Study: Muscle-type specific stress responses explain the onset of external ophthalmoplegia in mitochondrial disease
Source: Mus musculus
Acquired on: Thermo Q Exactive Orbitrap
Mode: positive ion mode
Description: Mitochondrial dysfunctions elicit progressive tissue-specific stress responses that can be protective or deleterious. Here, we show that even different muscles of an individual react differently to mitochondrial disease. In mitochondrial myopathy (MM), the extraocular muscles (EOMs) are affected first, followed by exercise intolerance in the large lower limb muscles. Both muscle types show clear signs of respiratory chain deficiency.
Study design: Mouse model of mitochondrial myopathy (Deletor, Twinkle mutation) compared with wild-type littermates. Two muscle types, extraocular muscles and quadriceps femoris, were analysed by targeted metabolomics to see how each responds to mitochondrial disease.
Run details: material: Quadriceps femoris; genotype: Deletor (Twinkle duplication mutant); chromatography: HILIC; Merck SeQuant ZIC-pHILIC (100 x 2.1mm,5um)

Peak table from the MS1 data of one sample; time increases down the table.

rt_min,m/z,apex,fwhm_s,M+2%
4.82,171.077,2.5e6,35,-
4.82,165.076,8.2e5,26,-
4.82,228.233,2.7e5,44,-
4.82,215.125,2.7e5,77,-
4.84,230.248,3.0e6,21,-
4.84,187.058,1.3e6,23,-
4.84,182.102,1.0e6,23,-
4.84,139.042,5.3e5,10,-
4.84,74.071,3.0e5,8,-
4.84,327.008,1.8e5,74,-
4.84,320.295,1.5e5,10,-
4.86,342.239,1.8e6,28,-
4.86,126.066,3.4e5,17,-
4.86,305.189,2.4e5,10,-
4.86,147.065,2.0e5,23,-
4.88,242.114,2.2e6,30,-
4.88,211.997,2.3e5,17,-
4.88,376.212,1.7e5,21,-
4.90,269.124,4.8e5,17,-
4.90,137.059,2.9e5,10,-
4.90,256.059,2.2e5,31,-
4.90,216.232,1.5e5,15,-
4.92,144.982,4.3e5,33,-
4.92,58.065,3.0e5,36,-
4.92,125.071,2.8e5,16,-
4.95,74.096,3.0e6,42,-
4.95,115.070,2.0e6,5,-
4.95,146.118,1.3e6,17,-
4.95,128.958,3.8e5,14,-
4.95,115.087,3.5e5,9,-
4.95,137.069,2.1e5,9,-
4.95,220.143,1.9e5,13,-
4.95,250.892,1.7e5,15,-
4.95,214.051,1.6e5,13,-
4.97,106.972,2.1e6,71,-
4.97,192.069,7.3e5,15,-
4.97,96.044,4.3e5,10,-
4.97,218.149,2.2e5,6,-
4.99,198.185,1.9e5,58,-
4.99,186.076,1.7e5,7,-
4.99,310.176,1.7e5,37,-
5.01,206.040,1.5e5,8,-
5.03,229.176,4.5e5,8,-
5.03,151.097,1.5e5,19,-
5.05,86.071,1.3e6,6,-
5.07,318.191,5.1e5,26,-
5.07,114.078,4.1e5,16,-
5.07,111.092,3.6e5,10,-
5.07,392.233,2.2e5,21,-
5.07,85.028,1.7e5,12,-
5.09,303.987,1.4e6,14,-
5.09,114.035,9.4e5,14,-
5.09,229.524,3.8e5,23,-
5.09,229.187,3.5e5,8,-
5.09,60.081,2.5e5,12,-
5.11,114.061,1.3e6,14,-
5.11,199.057,8.4e5,14,-
5.11,114.057,6.1e5,8,-
5.11,333.064,3.7e5,7,-
5.11,250.110,3.4e5,13,-
5.11,155.093,2.1e5,9,-
5.13,347.977,9.6e5,13,-
5.13,369.958,7.0e5,15,-
5.13,439.053,3.8e5,12,-
5.13,70.064,2.7e5,23,-
5.15,271.089,2.9e6,9,-
5.15,229.170,2.2e6,20,-
5.15,293.071,1.4e6,10,-
5.15,72.081,1.2e6,13,-
5.15,229.246,1.1e6,20,-
5.15,229.177,7.5e5,17,-
5.15,58.065,7.3e5,14,-
5.15,355.071,6.8e5,9,-
5.15,377.053,5.8e5,7,-
5.15,177.075,5.2e5,14,-
5.15,409.977,5.1e5,12,-
5.15,291.129,4.1e5,19,-
5.15,493.959,3.9e5,13,-
5.15,58.064,3.4e5,17,-
5.15,228.786,3.4e5,20,-
5.15,56.050,3.2e5,19,-
5.15,145.178,2.7e5,10,-
5.15,159.027,2.2e5,6,-
5.17,228.122,2.8e6,13,-
5.17,86.071,1.9e6,9,-
5.17,251.137,1.7e6,19,-
5.17,198.023,1.6e6,15,-
5.17,325.995,1.4e6,9,-
5.17,70.065,1.2e6,12,-
5.17,59.073,5.2e5,14,-
5.17,137.045,4.4e5,15,-
5.17,59.073,3.0e5,22,-
5.17,56.013,2.1e5,49,-
5.17,56.780,1.7e5,12,-
5.19,229.526,3.5e5,15,-
5.21,144.175,2.3e6,19,-
5.21,72.081,1.2e6,10,-
5.21,114.033,1.1e6,14,-
5.21,57.288,7.6e5,21,-
5.21,114.100,6.8e5,7,-
5.21,431.959,4.5e5,13,-
5.21,125.083,4.2e5,9,-
5.21,114.055,4.2e5,16,-
5.21,114.079,4.0e5,16,-
5.21,113.936,3.7e5,17,-
5.21,130.159,3.2e5,8,-
5.21,325.154,2.8e5,23,-
5.23,55.018,1.8e5,21,-
5.24,114.070,2.3e6,19,-
5.24,55.018,2.7e5,14,-
5.24,163.133,2.0e5,9,-
5.26,229.139,2.3e6,19,-
5.26,229.173,1.0e6,16,-
5.26,229.250,8.5e5,7,-
5.26,142.086,7.8e5,22,-
5.26,58.065,7.8e5,9,-
5.26,229.134,7.6e5,17,-
5.26,143.082,3.2e5,21,-
5.28,323.109,4.7e5,9,-
5.28,352.198,3.1e5,7,-
5.30,526.882,2.0e5,9,-
5.32,166.073,9.1e5,14,-
5.32,360.195,7.8e5,35,-
5.32,158.154,3.0e5,22,-
5.32,483.979,2.3e5,15,-
5.34,217.107,2.6e5,20,-
5.34,152.022,2.2e5,8,-
5.36,138.055,6.4e5,13,-
5.36,384.296,2.2e5,10,-
5.36,331.209,1.7e5,24,-
5.38,130.086,1.8e6,15,-
5.38,147.113,2.1e5,9,-
5.38,227.029,1.8e5,23,-
5.40,137.081,1.0e6,5,-
5.40,166.092,9.0e5,7,-
5.40,399.997,7.6e5,17,-
5.40,461.997,1.6e5,13,-
5.40,246.145,1.5e5,16,-
5.42,356.007,9.8e5,21,-
5.42,378.015,5.7e5,22,-
5.42,421.979,5.0e5,17,-
5.42,100.076,4.9e5,47,-
5.42,269.124,3.8e5,14,-
5.42,503.075,3.7e5,13,-
5.42,86.060,2.9e5,13,-
5.42,95.060,2.3e5,20,-
5.42,234.134,1.5e5,14,-
5.44,397.111,1.8e6,12,-
5.44,437.104,4.3e5,12,-
5.44,188.068,3.3e5,7,-
5.44,381.086,2.2e5,20,-
5.44,79.054,1.7e5,14,-
5.46,189.073,2.6e6,9,-
5.46,316.015,2.6e6,19,-
5.46,194.085,2.1e6,14,-
5.46,200.237,1.9e6,20,-
5.46,224.128,1.5e6,45,-
5.46,103.054,1.4e6,14,-
5.46,131.049,1.3e6,14,-
5.46,149.060,1.3e6,14,-
5.46,227.139,1.3e6,42,-
5.46,119.070,1.2e6,3,-
5.46,167.084,1.2e6,14,-
5.46,239.139,1.2e6,17,-
5.46,252.125,1.1e6,29,-
5.46,190.086,1.1e6,14,-
5.46,162.076,9.7e5,16,-
5.46,190.107,8.8e5,17,-
5.46,276.181,6.9e5,17,-
5.46,212.650,6.3e5,7,-
5.46,246.134,4.8e5,7,-
5.46,226.082,4.7e5,8,-
5.46,286.140,4.7e5,9,-
5.46,206.040,4.4e5,13,-
5.46,144.982,4.3e5,49,-
5.46,91.054,4.2e5,7,-
5.46,242.007,3.7e5,28,-
5.46,404.218,3.1e5,8,-
5.46,77.038,3.0e5,8,-
5.46,229.136,3.0e5,10,-
5.46,188.165,2.8e5,16,-
5.46,184.118,2.6e5,8,-
5.46,266.016,2.5e5,12,-
5.46,144.066,2.4e5,22,-
5.46,257.080,2.2e5,21,-
5.46,172.133,2.1e5,12,-
5.46,253.119,2.1e5,26,-
5.46,222.149,2.1e5,15,-
5.46,183.102,2.0e5,16,-
5.46,243.170,1.9e5,13,-
5.46,400.177,1.8e5,9,-
5.46,193.134,1.8e5,10,-
5.46,174.995,1.6e5,10,-
5.48,118.065,9.4e5,14,-
5.48,144.081,4.2e5,15,-
5.48,93.070,3.2e5,15,-
5.48,251.077,2.4e5,20,-
5.50,481.093,3.8e5,13,-
5.50,445.223,3.4e5,12,-
5.50,107.049,2.4e5,20,-
5.50,121.078,1.9e5,12,-
5.50,132.066,1.7e5,9,-
5.52,446.219,1.7e6,8,-
5.52,141.066,7.7e5,50,-
5.52,166.075,4.9e5,10,-
5.52,207.113,4.5e5,17,-
5.52,302.160,3.8e5,13,-
5.54,298.167,1.5e6,20,-
5.54,166.081,1.4e6,14,-
5.54,454.120,1.4e6,13,-
5.54,476.102,7.9e5,12,-
5.54,261.121,3.1e5,30,-
5.54,120.076,2.9e5,14,-
5.54,126.066,2.3e5,15,-
5.54,113.035,2.3e5,16,-
5.54,560.084,2.0e5,12,-
5.54,104.058,1.9e5,19,-
5.54,258.145,1.6e5,12,-
5.55,297.171,5.1e5,17,-
5.55,226.024,2.1e5,12,-
5.55,139.085,1.8e5,15,-
5.55,151.097,1.7e5,35,-
5.57,281.140,2.8e6,21,-
5.57,280.144,7.4e5,20,40
5.57,180.033,5.7e5,31,-
5.57,72.081,4.2e5,6,-
5.57,245.077,3.4e5,16,-
5.57,216.067,3.0e5,12,-
5.57,186.093,2.8e5,10,-
5.57,235.080,2.2e5,20,-
5.57,77.038,2.1e5,12,-
5.57,161.067,1.8e5,13,-
5.57,319.096,1.8e5,9,-
5.57,183.069,1.7e5,12,-
5.57,228.142,1.7e5,27,-
5.57,186.185,1.7e5,8,-
5.57,236.073,1.6e5,20,-
5.59,311.023,1.9e6,16,-
5.59,160.097,8.3e5,20,-
5.59,160.066,7.3e5,17,-
5.59,373.023,6.3e5,15,-
5.59,368.106,5.8e5,14,-
5.59,351.041,3.9e5,14,-
5.59,251.129,2.4e5,21,-
5.59,250.050,1.8e5,20,-
5.61,157.097,2.4e5,16,-
5.63,302.126,1.4e6,17,-
5.63,329.033,3.7e5,15,-
5.63,457.005,3.4e5,19,-
5.63,263.130,3.0e5,15,-
5.63,301.140,2.5e5,20,-
5.63,447.181,2.3e5,12,-
5.63,311.169,2.0e5,13,-
5.63,326.198,1.6e5,23,-
5.63,187.069,1.5e5,22,-
5.65,82.053,2.7e6,43,-
5.65,101.060,1.8e6,20,-
5.65,71.049,1.5e6,19,-
5.65,83.049,1.1e6,18,-
5.65,295.137,5.3e5,13,-
5.65,395.005,4.1e5,16,-
5.65,181.045,3.0e5,12,-
5.65,265.027,2.9e5,15,-
5.65,95.024,1.6e5,23,-
5.65,253.227,1.5e5,21,-
5.67,237.114,4.6e5,19,-
5.67,139.098,3.5e5,20,-
5.67,188.128,1.7e5,22,-
5.69,200.089,3.2e5,14,-
5.69,310.176,3.0e5,45,-
5.69,229.173,1.9e5,19,-
5.71,254.141,7.3e5,19,-
5.71,72.081,4.5e5,12,-
5.71,321.192,3.3e5,23,-
5.71,120.074,2.5e5,19,-
5.71,98.096,2.3e5,13,-
5.71,89.060,2.3e5,17,-
5.71,112.076,1.9e5,19,-
5.71,128.958,1.6e5,9,-
5.73,259.096,5.3e5,18,-
5.75,59.061,7.7e5,9,-
5.75,258.100,1.7e5,14,-
5.77,187.058,4.6e5,14,-
5.81,318.900,4.6e5,17,-
5.81,165.076,3.0e5,15,-
5.81,253.144,2.0e5,15,-
5.81,191.085,1.7e5,9,-
5.81,187.108,1.6e5,29,-
5.83,171.113,2.9e6,30,-
5.83,82.053,1.6e6,6,-
5.83,156.985,5.2e5,22,-
5.83,184.920,4.6e5,26,-
5.83,200.128,4.0e5,36,-
5.83,250.892,2.9e5,28,-
5.83,199.157,2.2e5,7,-
5.83,212.650,2.1e5,10,-
5.83,262.179,2.0e5,12,-
5.83,290.884,1.8e5,15,-
5.83,165.095,1.7e5,13,-
5.83,208.099,1.7e5,13,-
5.83,213.123,1.5e5,28,-
5.85,128.959,1.9e5,9,-
5.85,215.126,1.7e5,27,-
5.85,402.882,1.6e5,7,-
5.87,85.028,5.0e5,12,-
5.87,132.077,2.6e5,23,-
5.87,332.164,1.9e5,6,-
5.87,146.926,1.8e5,13,-
5.87,117.102,1.6e5,33,-
5.89,76.076,2.9e6,6,-
5.89,138.043,2.9e6,5,-
5.89,59.061,9.2e5,12,-
5.89,276.127,2.9e5,20,-
5.89,188.201,1.7e5,8,-
5.90,72.081,4.7e5,21,-
5.90,135.003,4.5e5,43,-
5.90,70.065,2.3e5,10,-
5.90,174.996,1.7e5,13,-
5.90,168.066,1.6e5,9,-
5.92,104.071,2.9e6,42,-
5.92,88.076,1.0e6,14,-
5.92,97.040,6.6e5,155,-
5.92,136.022,4.8e5,98,-
5.92,144.096,4.3e5,10,-
5.92,137.030,2.4e5,5,-
5.92,101.071,1.9e5,22,-
5.92,263.162,1.8e5,12,-
5.94,139.050,8.2e5,12,-
5.94,205.120,5.0e5,10,-
5.94,116.107,4.5e5,15,-
5.94,250.105,4.2e5,12,-
5.94,137.056,3.5e5,9,-
5.94,264.096,3.0e5,26,-
5.94,269.124,1.7e5,7,-
5.96,137.050,2.1e6,12,-
5.96,137.088,7.7e5,14,-
5.96,137.033,4.0e5,12,-
5.96,67.029,2.8e5,15,-
5.96,91.687,1.7e5,16,-
5.96,306.264,1.6e5,9,-
5.98,286.974,8.9e5,14,-
5.98,348.975,6.5e5,15,-
5.98,144.108,5.8e5,15,-
5.98,178.072,5.0e5,10,-
5.98,177.000,4.1e5,15,-
5.98,219.170,3.6e5,12,-
5.98,304.984,2.3e5,9,-
5.98,286.077,1.7e5,19,-
5.98,146.081,1.7e5,37,-
5.98,90.091,1.7e5,21,-
5.98,136.038,1.6e5,14,-
6.00,59.061,1.2e6,10,-
6.00,182.104,1.0e6,13,-
6.00,240.109,9.5e5,10,-
6.00,317.048,8.9e5,12,-
6.00,160.025,8.6e5,15,-
6.00,119.035,7.8e5,12,-
6.00,154.072,7.6e5,8,-
6.00,221.002,6.8e5,15,-
6.00,243.170,1.6e5,9,-
6.00,401.031,1.6e5,9,-
6.02,200.054,1.7e6,16,-
6.02,156.138,1.4e6,19,-
6.02,148.097,5.0e5,10,-
6.02,308.956,4.6e5,15,-
6.02,410.975,3.8e5,8,-
6.02,217.068,3.5e5,7,-
6.02,242.984,2.8e5,15,-
6.02,55.029,2.0e5,12,-
6.02,60.081,2.0e5,14,-
6.02,182.007,1.9e5,17,-
6.02,112.087,1.8e5,21,-
6.02,129.102,1.8e5,14,-
6.04,58.065,1.3e6,16,-
6.04,228.098,8.0e5,9,-
6.04,339.030,7.4e5,14,-
6.04,264.992,6.9e5,16,-
6.04,311.040,6.5e5,12,-
6.04,137.055,6.1e5,14,-
6.04,218.966,5.6e5,17,-
6.04,204.044,5.1e5,14,-
6.04,197.078,4.4e5,13,-
6.04,193.144,4.2e5,44,-
6.04,222.036,4.1e5,19,-
6.04,265.130,3.1e5,10,-
6.04,364.136,2.9e5,9,-
6.04,296.063,2.7e5,13,-
6.04,74.060,2.5e5,49,-
6.04,201.052,2.3e5,30,-
6.04,137.064,2.3e5,10,-
6.04,463.031,2.2e5,9,-
6.04,84.081,1.9e5,26,-
6.06,204.113,2.2e6,15,-
6.06,85.028,9.8e5,12,-
6.06,204.110,8.5e5,13,-
6.06,112.051,8.1e5,10,-
6.06,126.055,3.0e5,19,-
6.06,137.029,2.8e5,16,-
6.06,119.090,2.2e5,30,-
6.06,361.012,2.0e5,13,-
